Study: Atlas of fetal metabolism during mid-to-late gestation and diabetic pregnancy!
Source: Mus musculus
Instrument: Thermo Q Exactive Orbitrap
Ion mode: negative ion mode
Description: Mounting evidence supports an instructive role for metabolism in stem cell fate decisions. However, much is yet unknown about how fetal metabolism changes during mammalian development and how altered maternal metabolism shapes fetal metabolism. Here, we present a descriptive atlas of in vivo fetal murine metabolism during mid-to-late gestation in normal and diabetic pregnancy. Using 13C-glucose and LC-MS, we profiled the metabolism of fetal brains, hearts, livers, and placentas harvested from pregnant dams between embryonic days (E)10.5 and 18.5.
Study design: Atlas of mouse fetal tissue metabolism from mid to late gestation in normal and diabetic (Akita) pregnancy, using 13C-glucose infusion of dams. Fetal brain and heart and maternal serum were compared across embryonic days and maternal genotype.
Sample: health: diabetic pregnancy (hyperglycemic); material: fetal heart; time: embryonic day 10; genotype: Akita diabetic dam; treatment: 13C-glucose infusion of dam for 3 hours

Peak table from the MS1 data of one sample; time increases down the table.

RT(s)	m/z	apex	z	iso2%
238	379.1720	1.7e4	-	-
241	179.0108	1.1e5	-	-
241	235.0719	6.6e4	-	-
241	103.0422	6.6e4	-	-
241	338.0368	5.3e4	-	-
241	243.0619	3.5e4	-	-
241	203.1031	2.5e4	-	-
241	234.0979	2.0e4	-	-
241	377.1053	1.6e4	-	-
241	164.1269	1.6e4	-	-
241	229.1079	1.5e4	-	-
244	165.0748	2.0e5	-	-
244	182.9301	5.0e4	-	-
244	460.1756	5.0e4	-	-
244	103.0253	3.9e4	-	-
244	301.1192	3.5e4	-	-
244	103.0338	2.9e4	-	-
244	168.0575	1.7e4	-	-
244	353.1148	1.6e4	-	-
247	84.9500	2.8e5	-	-
247	302.0647	2.1e5	-	-
247	182.9355	1.3e5	-	-
247	327.0235	1.0e5	-	-
247	103.0272	9.8e4	-	-
247	256.9193	8.3e4	-	-
247	298.1059	6.4e4	-	-
247	304.0616	6.1e4	-	-
247	169.0863	3.5e4	-	-
247	164.0475	3.2e4	-	-
247	179.0551	3.1e4	-	-
247	329.0204	3.0e4	-	-
247	296.0997	2.4e4	-	-
247	142.0354	2.4e4	-	-
247	94.9916	2.1e4	-	-
247	163.0391	1.8e4	-	-
250	215.1283	2.9e5	1	-
250	148.0604	1.4e5	-	-
250	182.0532	9.0e4	-	-
250	245.0776	7.3e4	-	-
250	94.9892	6.7e4	-	-
